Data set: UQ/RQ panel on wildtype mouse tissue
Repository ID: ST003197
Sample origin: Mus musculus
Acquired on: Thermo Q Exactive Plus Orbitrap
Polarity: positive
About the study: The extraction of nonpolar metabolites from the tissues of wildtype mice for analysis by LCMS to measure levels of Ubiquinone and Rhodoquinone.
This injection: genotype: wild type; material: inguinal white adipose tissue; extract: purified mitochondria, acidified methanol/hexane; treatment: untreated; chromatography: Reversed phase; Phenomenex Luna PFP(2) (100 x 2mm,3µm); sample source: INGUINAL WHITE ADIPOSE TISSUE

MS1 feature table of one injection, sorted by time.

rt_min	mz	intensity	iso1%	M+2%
5.07	716.537	4.3e4	51	-
5.07	824.699	3.2e4	-	-
5.07	990.821	2.4e4	-	-
5.07	810.559	2.1e4	-	-
5.07	884.200	2.0e4	-	-
5.07	723.648	1.5e4	-	-
5.07	992.827	1.5e4	-	-
5.07	674.517	1.4e4	-	-
5.08	932.814	6.6e4	-	-
5.08	952.699	4.0e4	-	-
5.08	613.618	3.9e4	-	-
5.08	751.531	3.8e4	-	-
5.08	764.699	3.3e4	-	-
5.08	689.519	2.3e4	-	-
5.08	677.495	1.3e4	-	-
5.09	926.760	6.9e4	-	-
5.09	652.637	5.3e4	59	29
5.09	987.764	3.7e4	-	-
5.09	790.721	2.2e4	-	-
5.10	786.657	5.2e4	-	-
5.10	988.785	2.9e4	69	-
5.10	762.684	2.9e4	-	-
5.11	743.631	4.7e4	56	-
5.11	787.669	4.4e4	-	-
5.11	790.708	2.2e4	-	-
5.11	754.665	2.1e4	-	-
5.12	755.547	6.5e4	47	-
5.12	739.574	5.8e4	-	-
5.12	736.656	4.4e4	-	-
5.12	715.591	2.1e4	-	-
5.13	722.506	7.2e4	-	-
5.13	951.669	5.8e4	-	-
5.13	819.719	5.8e4	-	-
5.13	977.683	4.1e4	72	61
5.13	616.468	3.9e4	-	-
5.13	913.214	3.3e4	-	-
5.13	826.699	3.2e4	-	-
5.13	798.692	2.2e4	-	-
5.13	982.798	1.8e4	-	-
5.13	793.715	1.5e4	-	-
5.13	753.669	1.5e4	-	-
5.13	706.509	1.3e4	-	-
5.14	613.485	5.0e4	-	-
5.14	672.529	4.7e4	42	-
5.14	688.644	4.1e4	64	42
5.14	669.537	3.2e4	-	-
5.14	716.545	2.8e4	-	-
5.14	635.550	2.8e4	-	-
5.14	748.547	2.7e4	-	-
5.14	635.454	2.7e4	-	-
5.14	722.664	2.7e4	-	-
5.14	779.668	2.6e4	-	-
5.14	732.541	2.6e4	-	-
5.14	792.577	2.5e4	53	-
5.14	973.732	2.2e4	-	-
5.14	692.662	1.9e4	-	-
5.14	674.506	1.5e4	-	-
5.15	804.672	6.3e4	58	-
5.15	778.654	5.8e4	-	-
5.15	641.588	3.3e4	-	-
5.15	772.638	3.0e4	-	-
5.15	823.718	2.1e4	-	-
5.15	942.238	1.8e4	-	-
5.15	704.649	1.4e4	-	-
5.15	776.459	1.3e4	-	-
5.16	799.697	3.4e4	-	-
5.16	767.534	1.9e4	-	-
5.16	727.618	1.6e4	-	-
5.17	769.666	2.2e4	-	-
5.17	752.646	2.0e4	-	-
5.17	782.683	1.8e4	-	-
5.17	707.668	1.6e4	-	-
5.17	991.639	1.6e4	-	-
5.18	957.713	3.9e4	-	-
5.18	664.643	1.7e4	-	-
5.19	615.495	7.0e4	-	-
5.19	955.746	5.5e4	-	-
5.19	824.711	5.4e4	-	-
5.19	965.806	5.0e4	-	-
5.19	831.667	4.0e4	-	-
5.19	631.611	3.8e4	-	-
5.19	676.659	2.2e4	63	-
5.19	734.697	2.2e4	-	-
5.19	971.258	2.1e4	-	-
5.19	791.551	1.8e4	-	-
5.19	777.588	1.7e4	-	-
5.19	749.696	1.4e4	-	-
5.20	956.786	4.4e4	-	-
5.20	954.786	4.3e4	-	-
5.20	820.724	4.2e4	-	-
5.20	645.502	2.9e4	-	-
5.20	657.598	2.5e4	-	-
5.20	982.812	2.3e4	-	-
5.20	738.661	2.0e4	-	-
5.20	765.713	1.3e4	-	-
5.21	901.748	5.5e4	-	-
5.21	794.699	3.7e4	-	-
5.21	616.478	3.3e4	-	-
5.21	983.277	2.8e4	-	-
5.21	627.465	1.9e4	-	-
5.21	752.704	1.5e4	-	-
5.22	952.783	3.5e4	-	-
5.22	810.569	2.5e4	-	-
5.22	773.447	2.3e4	-	-
5.22	757.677	2.2e4	-	-
5.22	691.659	1.9e4	-	-
5.22	762.707	1.7e4	-	-
5.22	747.543	1.5e4	-	-
5.22	653.590	1.4e4	-	-
5.22	673.641	1.3e4	-	-
5.23	731.487	3.5e4	-	-
5.23	769.674	2.3e4	-	-
5.23	661.503	1.8e4	-	-
5.23	704.663	1.5e4	-	-
5.23	747.698	1.4e4	-	-
5.23	719.538	1.3e4	-	-
5.24	927.732	6.6e4	-	-
5.24	961.711	5.0e4	-	-
5.24	662.646	2.3e4	-	-
5.24	631.618	2.2e4	-	-
5.24	835.588	1.5e4	-	-
5.24	756.671	1.4e4	-	-
5.25	824.743	6.6e4	-	-
5.25	948.697	5.1e4	-	-
5.25	982.276	3.9e4	-	-
5.25	817.709	2.4e4	-	-
5.25	713.650	2.2e4	-	-
5.25	612.503	2.0e4	-	-
5.25	791.558	1.7e4	-	-
5.25	699.624	1.6e4	-	-
5.25	684.552	1.4e4	-	-
5.27	644.623	4.7e4	63	-
5.27	713.638	1.9e4	-	-
5.27	984.278	1.8e4	-	-
5.27	773.638	1.6e4	-	-
5.27	836.596	1.5e4	-	-
5.28	620.633	7.0e4	36	-
5.28	966.827	5.3e4	-	-
5.28	980.276	4.7e4	-	-
5.28	848.276	1.9e4	-	-
5.28	697.630	1.7e4	-	-
5.28	850.265	1.6e4	-	-
5.28	781.712	1.5e4	-	-
5.28	797.674	1.5e4	-	-
5.28	751.712	1.5e4	-	-
5.28	624.625	1.4e4	-	-
5.29	633.626	6.9e4	-	-
5.29	655.602	6.3e4	-	-
5.29	678.675	6.0e4	56	30
5.29	722.642	2.8e4	57	-
5.29	734.708	2.7e4	-	-
5.29	656.618	2.6e4	-	-
5.29	744.561	2.2e4	-	-
5.29	796.699	1.5e4	-	-
5.29	727.591	1.5e4	-	-
5.29	619.434	1.3e4	-	-
5.30	929.713	6.4e4	-	-
5.30	702.662	2.0e4	-	-
5.30	938.287	1.9e4	-	-
5.31	927.722	5.8e4	-	-
5.31	810.577	3.6e4	-	-
5.31	741.597	3.3e4	-	-
5.31	764.689	2.8e4	58	83
5.31	717.549	2.6e4	-	-
5.31	940.284	2.2e4	-	-
5.31	939.286	2.0e4	-	-
5.31	605.407	2.0e4	-	-
5.31	739.663	2.0e4	-	-
5.31	749.710	1.8e4	-	-
5.31	708.649	1.7e4	-	-
5.31	744.575	1.7e4	-	-
5.31	689.527	1.6e4	-	-
5.32	736.655	5.6e4	48	-
5.32	964.820	5.0e4	-	-
5.32	809.590	4.9e4	-	-
5.32	762.668	4.7e4	54	-
5.32	962.775	4.1e4	-	-
5.32	803.719	4.1e4	-	-
5.32	757.565	4.1e4	-	-
5.32	621.436	3.9e4	30	-
5.32	994.809	3.8e4	92	50
5.32	783.580	3.8e4	38	-
5.32	617.595	3.7e4	-	-
5.32	720.693	3.6e4	40	-
5.32	793.613	2.4e4	-	-
5.32	778.734	2.3e4	68	-
5.32	836.601	2.0e4	-	-
5.32	703.661	1.9e4	-	-
5.32	735.703	1.7e4	-	-
5.32	692.676	1.7e4	-	-
5.32	693.465	1.6e4	-	-
5.33	821.727	5.9e4	-	-
5.33	811.713	3.0e4	-	-
5.33	818.707	2.5e4	-	-
5.33	706.686	2.0e4	-	-
5.33	632.556	1.9e4	-	-
5.33	619.425	1.7e4	-	-
5.34	972.859	3.6e4	-	-
5.34	716.552	3.3e4	-	-
5.34	804.734	3.0e4	-	-
